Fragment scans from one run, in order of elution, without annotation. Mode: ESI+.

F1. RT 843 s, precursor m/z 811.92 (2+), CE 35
666.05:13 666.94:12 680.23:37 680.98:32 722.62:7 723.39:15 728.44:7 736.95:100 737.95:13 788.45:7 789.14:10 793.67:6 794.33:5 1065.50:6 1066.40:6 1067.47:4 1164.44:6 1165.48:14 1166.42:12 1222.47:10 1223.46:8

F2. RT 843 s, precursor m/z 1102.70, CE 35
339.07:9 340.16:5 485.33:9 486.20:21 504.29:5 514.18:4 515.33:6 607.31:11 608.32:13 647.24:13 648.22:29 665.16:66 666.27:100 834.13:4 835.45:5 858.54:5 892.20:9 893.17:8 971.62:7 989.38:4 1043.76:8 1044.45:33 1084.43:30

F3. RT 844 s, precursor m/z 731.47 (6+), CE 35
229.27:7 666.18:8 688.68:7 693.04:12 709.48:10 717.90:9 786.44:8 789.89:12 790.73:11 793.57:30 794.36:11 795.85:15 799.27:75 806.30:11 817.66:7 819.37:8 822.76:30 826.35:62 828.26:27 831.97:100 866.57:9 919.83:9 923.11:9 943.49:9 950.32:13 959.84:10 964.27:7 998.62:20

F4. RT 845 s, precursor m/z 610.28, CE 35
195.12:17 236.19:9 365.23:12 366.20:4 368.25:10 397.21:92 398.23:27 436.07:12 448.20:100 449.20:24 577.23:23 578.31:11

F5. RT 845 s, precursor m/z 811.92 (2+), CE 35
666.18:23 666.81:10 680.14:74 680.98:35 722.79:18 723.53:10 727.77:7 728.50:7 736.68:100 737.43:59 788.53:20 793.64:9 794.38:4 995.36:5 1065.45:7 1066.39:12 1067.36:5 1164.59:13 1165.48:25 1166.49:11 1221.50:6 1222.46:15 1223.51:6

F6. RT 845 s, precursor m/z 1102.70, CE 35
339.24:4 485.26:13 486.37:17 487.31:5 607.17:10 608.31:5 647.26:10 648.19:29 665.24:55 666.30:100 892.45:10 893.39:14 1044.34:25 1084.53:18

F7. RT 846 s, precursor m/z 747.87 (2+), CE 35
572.13:7 580.72:6 587.05:12 609.16:6 613.44:11 616.27:6 622.43:9 633.92:10 655.11:10 663.71:24 664.48:13 672.85:20 673.71:6 681.89:11 715.27:10 721.27:26 721.92:13 729.71:30 730.40:100 780.34:6 816.13:7 887.41:16 908.48:6 988.29:13 1089.42:15 1138.18:6 1160.44:19 1261.38:8

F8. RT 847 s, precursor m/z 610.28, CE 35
195.21:17 236.17:9 365.15:14 366.18:5 368.17:12 397.23:100 398.21:23 436.09:13 448.23:95 449.19:25 577.20:24 578.31:8

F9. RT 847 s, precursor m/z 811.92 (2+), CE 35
308.20:4 665.74:5 666.35:17 666.96:12 680.26:77 681.01:29 723.02:25 728.53:4 736.79:100 737.49:41 788.29:15 788.97:12 793.65:11 995.39:5 1065.56:7 1066.45:10 1164.46:10 1165.48:25 1166.49:10 1221.50:5 1222.45:14 1223.46:8

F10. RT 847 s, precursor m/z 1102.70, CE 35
339.18:5 340.19:5 356.98:4 391.40:7 485.28:14 486.23:21 487.28:6 504.19:4 515.14:5 607.46:14 608.34:11 632.44:7 647.58:32 648.36:18 665.24:81 666.35:100 834.35:4 859.97:6 874.25:6 892.28:5 893.31:9 1044.30:40 1084.54:46

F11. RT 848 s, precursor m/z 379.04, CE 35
310.01:100 310.96:74

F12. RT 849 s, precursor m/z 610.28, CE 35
195.13:17 236.17:9 365.24:13 366.21:5 368.18:10 397.22:100 398.22:29 436.09:14 448.15:100 449.18:24 577.24:20 578.25:12

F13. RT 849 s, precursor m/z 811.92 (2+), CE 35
666.47:23 680.18:69 680.95:29 722.78:17 723.49:8 728.01:10 736.71:100 737.45:45 788.27:18 789.02:8 793.58:10 995.47:4 1065.45:6 1066.43:12 1164.44:11 1165.45:26 1166.44:11 1221.47:4 1222.47:13 1223.49:7

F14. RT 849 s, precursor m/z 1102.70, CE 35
339.18:12 391.17:6 485.30:14 486.27:19 487.09:10 504.28:7 505.27:5 607.35:9 608.36:9 633.35:4 647.32:19 648.28:21 664.60:5 665.24:57 666.27:100 745.85:6 860.12:5 892.48:10 893.16:14 971.36:8 989.49:4 1044.43:29 1083.79:6 1084.57:32

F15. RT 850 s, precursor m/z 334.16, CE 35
189.11:14 216.98:100 298.06:10 316.05:96

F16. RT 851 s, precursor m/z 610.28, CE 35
174.18:5 195.05:18 236.17:9 365.25:14 366.30:6 368.16:11 397.22:96 398.20:26 436.12:12 448.16:100 449.26:24 577.23:26 578.30:9

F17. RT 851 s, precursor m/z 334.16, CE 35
189.12:14 217.01:99 298.15:9 316.08:100

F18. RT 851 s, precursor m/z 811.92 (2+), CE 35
666.22:22 667.09:12 680.21:72 680.96:35 723.05:26 728.34:6 736.70:100 737.55:62 788.32:14 788.95:13 793.65:10 794.42:5 995.41:5 1065.37:6 1066.40:9 1067.45:5 1164.49:12 1165.46:28 1166.45:12 1221.41:5 1222.50:15 1223.46:7

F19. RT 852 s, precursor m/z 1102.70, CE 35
339.29:4 357.19:4 372.30:4 485.36:15 486.28:15 487.36:8 505.22:6 607.16:7 608.19:8 632.23:6 633.30:8 647.31:15 648.13:21 665.23:64 666.31:100 745.32:5 746.54:7 891.53:5 892.33:6 893.01:6 971.49:6 1044.32:29 1083.81:4 1084.59:31

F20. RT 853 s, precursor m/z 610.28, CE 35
195.09:16 236.21:9 365.20:11 366.24:5 368.17:10 397.19:95 398.18:22 436.11:13 448.20:100 449.16:22 577.19:23 578.20:9

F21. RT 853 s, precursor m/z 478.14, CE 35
153.18:14 177.14:30 195.15:98 284.11:31 315.86:100 339.11:7 356.96:8 460.15:9

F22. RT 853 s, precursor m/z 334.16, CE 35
189.13:13 217.02:100 298.04:9 316.11:89

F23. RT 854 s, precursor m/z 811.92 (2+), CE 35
666.18:22 666.92:13 680.17:70 680.92:39 722.87:14 723.49:11 727.65:5 728.55:6 736.72:100 737.46:57 788.49:22 793.99:12 995.39:7 1065.52:6 1066.41:11 1067.40:4 1164.41:9 1165.45:25 1166.44:13 1221.58:4 1222.51:13 1223.41:8

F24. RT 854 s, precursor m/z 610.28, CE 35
195.06:18 236.19:10 365.22:13 366.25:5 368.15:12 397.23:99 398.32:26 436.12:12 448.18:100 449.21:24 577.24:25 578.33:10

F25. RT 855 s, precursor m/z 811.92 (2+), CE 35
666.52:20 680.16:44 680.93:36 722.81:12 723.57:9 728.51:5 736.50:21 737.15:100 788.22:10 788.90:11 793.59:8 794.55:4 995.44:4 1065.52:4 1066.43:9 1164.43:7 1165.43:19 1166.46:8 1222.44:8 1223.48:6

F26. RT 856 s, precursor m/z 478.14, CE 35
144.95:5 153.15:13 177.04:45 195.16:100 284.12:34 315.90:98 325.05:6 325.97:8 338.97:17 356.92:22 364.34:5 400.03:4 441.05:8 459.41:19 460.18:11 469.04:9

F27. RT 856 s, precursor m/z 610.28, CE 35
195.10:19 236.19:9 365.23:12 366.20:5 368.19:9 397.18:100 398.22:27 436.18:10 448.18:98 449.21:21 577.19:23 578.17:9

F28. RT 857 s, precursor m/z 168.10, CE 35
151.13:100

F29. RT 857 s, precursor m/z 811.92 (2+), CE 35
666.22:17 667.02:7 680.22:52 681.01:18 722.74:13 723.47:8 728.12:7 736.92:100 737.91:7 788.32:11 788.94:7 793.59:7 1065.38:4 1066.35:7 1164.45:8 1165.45:19 1166.46:8 1221.57:4 1222.49:10 1223.48:5

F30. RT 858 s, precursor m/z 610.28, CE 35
195.14:17 236.20:9 365.27:14 366.34:5 368.20:11 397.23:100 398.21:25 436.09:13 448.22:99 449.19:25 577.21:24 578.26:9

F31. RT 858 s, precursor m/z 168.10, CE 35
151.09:100

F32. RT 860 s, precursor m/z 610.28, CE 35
195.19:19 236.24:10 365.20:17 366.30:5 368.17:13 397.17:100 398.21:23 436.20:11 448.16:97 449.17:25 577.24:25 578.27:10

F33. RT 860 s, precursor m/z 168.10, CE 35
151.09:100

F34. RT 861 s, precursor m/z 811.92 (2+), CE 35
308.30:5 666.23:27 667.00:12 680.19:68 680.99:40 722.79:20 723.52:6 728.02:9 736.74:100 737.45:62 788.28:15 788.94:12 793.21:5 793.97:10 995.42:5 1065.41:6 1066.47:11 1067.48:5 1164.45:11 1165.49:22 1166.43:13 1221.54:6 1222.56:13 1223.55:8

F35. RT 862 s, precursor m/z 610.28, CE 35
195.21:18 236.20:10 365.22:13 366.22:6 368.06:11 397.22:97 398.29:26 436.12:12 448.20:100 449.20:26 577.15:24 578.15:9 591.47:4

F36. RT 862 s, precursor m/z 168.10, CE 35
151.09:100

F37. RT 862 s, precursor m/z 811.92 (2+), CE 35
666.54:19 680.17:44 680.95:26 722.81:11 723.50:7 728.00:6 736.93:100 737.96:6 788.26:9 788.94:8 793.65:7 995.35:5 1065.39:4 1066.42:8 1164.44:8 1165.48:18 1166.46:7 1222.55:9 1223.47:4

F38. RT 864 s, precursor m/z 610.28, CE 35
195.15:17 236.16:9 365.28:14 366.29:5 368.20:12 397.23:100 398.22:24 436.15:12 448.14:99 449.23:23 577.23:23 578.28:8

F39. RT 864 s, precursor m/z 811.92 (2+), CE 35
308.23:4 666.18:23 666.98:11 680.12:74 680.99:32 722.78:19 723.48:9 727.89:7 728.63:5 736.72:100 737.45:51 788.53:25 793.51:9 995.49:6 1065.37:6 1066.41:9 1067.37:4 1164.40:11 1165.47:25 1166.44:11 1221.40:5 1222.47:14 1223.40:7

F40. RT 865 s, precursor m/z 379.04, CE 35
309.99:53 310.96:100

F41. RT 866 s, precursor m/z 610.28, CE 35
195.11:17 236.15:9 365.20:16 366.27:5 368.15:11 397.19:95 398.20:28 436.09:13 448.18:100 449.20:26 577.24:26 578.24:10

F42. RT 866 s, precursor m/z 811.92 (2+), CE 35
308.22:4 666.25:25 667.01:9 680.21:75 680.99:35 722.83:22 723.69:7 728.51:9 736.69:100 737.48:59 788.49:22 793.14:5 794.00:11 995.42:6 1065.43:8 1066.43:10 1067.40:4 1164.49:13 1165.47:26 1166.44:11 1221.43:4 1222.52:14 1223.52:6

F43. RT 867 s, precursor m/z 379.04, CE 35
309.94:100 310.94:82

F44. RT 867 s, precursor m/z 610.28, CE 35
195.12:17 236.14:9 365.22:14 366.23:5 368.16:11 397.23:97 398.33:24 436.10:13 448.16:100 449.13:24 577.23:24 578.21:9

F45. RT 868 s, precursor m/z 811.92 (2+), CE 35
666.19:24 667.03:10 680.19:68 680.85:28 681.47:9 722.76:15 723.48:12 728.33:5 736.74:100 737.45:58 788.58:22 794.03:9 995.42:6 1065.38:5 1066.44:12 1067.53:4 1164.40:10 1165.43:26 1166.46:11 1221.52:5 1222.53:14 1223.44:7

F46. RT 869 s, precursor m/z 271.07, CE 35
150.06:16 152.13:42 175.17:5 176.13:9 184.10:4 209.16:5 219.11:15 227.03:100 237.14:36 253.08:7

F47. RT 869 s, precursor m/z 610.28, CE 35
195.15:17 236.24:9 365.21:13 368.18:11 397.20:98 398.22:21 436.16:12 448.21:100 449.20:22 577.23:25 578.31:9

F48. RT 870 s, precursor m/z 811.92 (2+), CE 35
666.20:22 666.93:11 680.21:68 680.94:33 723.04:19 728.52:6 736.74:100 737.55:52 788.50:24 793.32:5 793.98:7 995.41:5 1065.42:6 1066.44:12 1067.46:4 1164.47:12 1165.46:27 1166.44:10 1221.50:6 1222.45:12 1223.43:6

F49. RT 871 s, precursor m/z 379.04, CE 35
309.94:97 310.94:100

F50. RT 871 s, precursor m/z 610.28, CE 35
195.05:19 236.22:8 365.21:15 368.17:14 397.23:99 398.22:24 436.16:10 448.15:100 449.17:26 577.20:21 578.30:9

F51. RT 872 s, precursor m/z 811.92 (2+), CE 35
666.22:26 666.96:12 680.18:68 680.96:38 722.78:17 723.55:10 727.98:11 736.73:100 737.45:53 788.55:24 793.15:5 793.78:7 794.49:5 995.44:6 1065.33:5 1066.32:11 1067.46:4 1164.52:13 1165.50:28 1166.43:11 1221.56:7 1222.51:14 1223.43:8

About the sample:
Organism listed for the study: Spinacia oleracea
Instrument: LTQ-FT (Thermo Fisher Scientific)
Sample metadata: treatment: no film; tissue: leaf; organism: Spinacia oleracea
